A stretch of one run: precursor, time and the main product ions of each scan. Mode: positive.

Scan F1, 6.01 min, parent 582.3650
85.1018=2.1
89.0602=10.2
133.0860=5.6
177.1119=2.0
457.3495=100.0
458.3531=31.5
459.3554=3.7
501.3760=13.1
502.3795=12.3
503.3819=2.6

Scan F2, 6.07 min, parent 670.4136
89.0602=5.2
110.0715=2.0
112.0874=1.4
133.0860=3.3
545.4019=100.0
546.4052=37.6
547.4072=4.4
589.4280=26.0
590.4314=21.7
591.4336=4.9

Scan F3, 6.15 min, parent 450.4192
85.1025=23.8
87.0455=54.2
89.0611=100.0
97.1026=8.4
133.0858=57.7
177.1139=7.5
195.1227=58.2
239.1521=12.6
405.3641=14.0
435.3773=18.1

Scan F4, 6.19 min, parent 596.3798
89.0603=4.6
110.0716=6.8
111.0920=3.7
112.0873=25.0
471.3012=4.0
471.3654=100.0
472.3689=32.7
473.3795=3.4
515.3919=11.2
516.3957=8.3

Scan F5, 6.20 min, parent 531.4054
89.0603=38.8
133.0859=17.4
195.1257=10.2
361.3314=16.3
405.3580=18.0
406.3920=100.0
407.3934=27.1
435.3704=13.8
450.4182=12.1
451.4187=15.7

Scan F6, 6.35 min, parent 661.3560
85.0774=6.0
89.0603=8.6
112.0883=6.7
133.0876=6.5
427.3475=6.5
471.3649=14.1
495.2744=5.7
541.4072=14.6
582.4943=10.7
661.3561=100.0

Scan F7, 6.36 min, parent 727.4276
515.3894=6.7
516.3953=12.1
517.4063=3.4
559.4290=3.9
603.4436=100.0
604.4473=23.7
647.3702=3.1
647.4698=87.2
648.4737=35.6
649.4793=5.8

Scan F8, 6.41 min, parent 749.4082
85.0775=4.4
87.0930=10.7
89.0610=8.9
117.0923=3.4
133.0866=3.2
515.3923=20.4
559.4194=14.5
629.4731=11.4
630.4749=2.8
749.4086=100.0

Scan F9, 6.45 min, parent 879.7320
81.0713=19.0
83.0867=13.2
95.0870=21.0
97.1026=6.4
109.1023=11.6
577.5230=13.5
578.5333=15.3
579.5464=15.4
606.5641=7.6
879.7401=100.0

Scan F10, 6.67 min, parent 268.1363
89.0613=29.7
95.0868=33.1
98.9847=100.0
133.0877=28.9
147.0682=25.8
195.1257=48.9
223.1215=27.6
227.1076=33.7
228.1281=25.9
268.1359=34.7

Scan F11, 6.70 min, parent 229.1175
106.0404=17.4
122.0714=14.0
147.0683=59.1
147.0806=17.9
148.0886=21.9
149.0839=15.2
187.0980=39.3
188.0939=21.4
188.1082=100.0
189.1137=20.8

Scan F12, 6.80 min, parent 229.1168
106.0403=20.5
110.0728=15.2
147.0683=63.7
147.0805=15.0
148.0886=20.6
149.0840=16.1
187.0980=41.1
188.0938=20.1
188.1081=100.0
189.1132=19.4

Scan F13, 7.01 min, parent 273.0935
81.0710=6.9
95.0870=10.0
109.1022=6.4
146.9987=5.9
150.1045=13.6
165.0107=13.1
167.0089=8.2
174.0110=10.9
201.1667=7.7
273.0941=100.0

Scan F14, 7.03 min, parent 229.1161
106.0403=35.8
147.0682=82.7
147.0806=20.6
148.0886=31.8
161.0820=18.9
187.0977=43.7
188.0940=28.5
188.1081=100.0
189.1141=35.6
229.1195=46.7

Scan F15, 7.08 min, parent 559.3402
95.0504=5.0
127.0227=7.1
128.9244=5.4
204.9541=10.4
222.9644=58.9
278.9992=6.4
279.0268=100.0
280.0303=14.9
281.0283=8.0
335.0899=16.4

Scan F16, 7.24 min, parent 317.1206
80.9486=12.5
82.9461=2.7
90.9779=8.2
103.0757=1.8
111.0926=1.8
149.0615=3.1
150.0648=2.2
164.9764=2.0
185.0836=1.7
317.1201=100.0

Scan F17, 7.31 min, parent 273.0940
109.0774=5.3
110.0719=4.1
124.0886=4.5
149.0837=2.7
150.1044=8.6
165.0102=5.3
167.0076=3.8
174.0111=9.5
201.1653=4.5
273.0940=100.0

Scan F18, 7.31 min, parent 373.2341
85.0773=3.8
90.9771=75.8
164.8757=4.6
327.2271=100.0
328.2358=21.6
329.2403=7.0
373.2371=36.3

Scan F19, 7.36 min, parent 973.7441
81.0714=4.8
95.0870=8.0
236.7477=4.0
601.5294=5.1
623.5093=7.0
625.5248=4.8
762.7093=4.1
905.7546=100.0
906.7594=68.8
907.7831=15.7

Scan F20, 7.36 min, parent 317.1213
80.9492=12.4
81.0713=1.5
82.9462=2.8
90.9781=2.9
97.0773=2.1
112.0879=1.8
150.0643=2.7
151.0985=1.6
317.1205=100.0

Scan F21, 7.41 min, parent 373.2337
90.9772=56.2
163.9380=2.7
177.1329=2.5
282.2877=2.9
282.7720=3.1
327.1916=5.6
327.2265=100.0
328.2297=20.4
329.2439=3.5
373.2384=18.8

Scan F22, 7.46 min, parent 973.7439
81.0710=5.3
93.0708=3.1
95.0868=3.5
121.1023=3.2
158.8836=2.9
357.2745=2.9
623.5055=4.9
905.7543=100.0
906.7570=68.2
907.7814=11.0

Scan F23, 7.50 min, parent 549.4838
205.0056=4.0
298.3487=4.2
429.2512=4.2
549.4857=100.0

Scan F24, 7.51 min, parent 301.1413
97.0773=9.7
110.0726=11.0
111.0926=8.9
112.0884=10.5
149.0844=8.9
151.0993=9.3
153.1152=8.6
176.0961=8.1
261.1884=8.4
301.1457=100.0

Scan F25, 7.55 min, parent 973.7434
81.0710=11.6
95.0864=6.3
297.9480=3.7
601.5281=6.3
615.6399=4.4
623.5134=12.5
744.9814=3.2
905.7552=100.0
906.7568=62.9
907.7800=10.7

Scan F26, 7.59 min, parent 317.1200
80.9484=17.0
82.9461=6.9
90.9780=7.9
110.0731=2.9
125.0830=1.9
148.8297=1.8
149.0616=3.0
194.2213=1.8
236.7848=1.8
317.1203=100.0

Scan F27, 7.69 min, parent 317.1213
80.9484=22.8
82.9463=8.1
90.9780=8.2
105.0347=2.7
111.0932=2.1
138.1039=2.7
216.8708=2.3
253.8648=2.9
271.1684=2.1
317.1201=100.0

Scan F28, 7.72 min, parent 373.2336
80.9489=5.2
90.9772=74.0
193.0862=3.0
327.2267=100.0
328.2301=24.9
373.2378=23.3

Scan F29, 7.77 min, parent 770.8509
80.9492=1.5
90.9771=35.3
158.9640=47.8
159.9694=2.0
216.9258=1.7
226.9512=100.0
227.9546=3.9
294.9379=6.3
362.9260=25.0
430.9128=11.6

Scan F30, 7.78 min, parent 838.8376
80.9491=3.8
90.9771=32.2
158.9640=46.5
216.9258=5.6
226.9302=5.5
226.9512=100.0
227.9580=4.0
294.9434=5.6
362.9261=25.0
430.9124=16.6

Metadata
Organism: Homo sapiens
Instrument: Q Exactive
Preparation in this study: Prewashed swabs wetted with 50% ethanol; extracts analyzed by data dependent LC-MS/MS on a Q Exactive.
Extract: 50% ethanol swab
Material: skin and surface swab
Project: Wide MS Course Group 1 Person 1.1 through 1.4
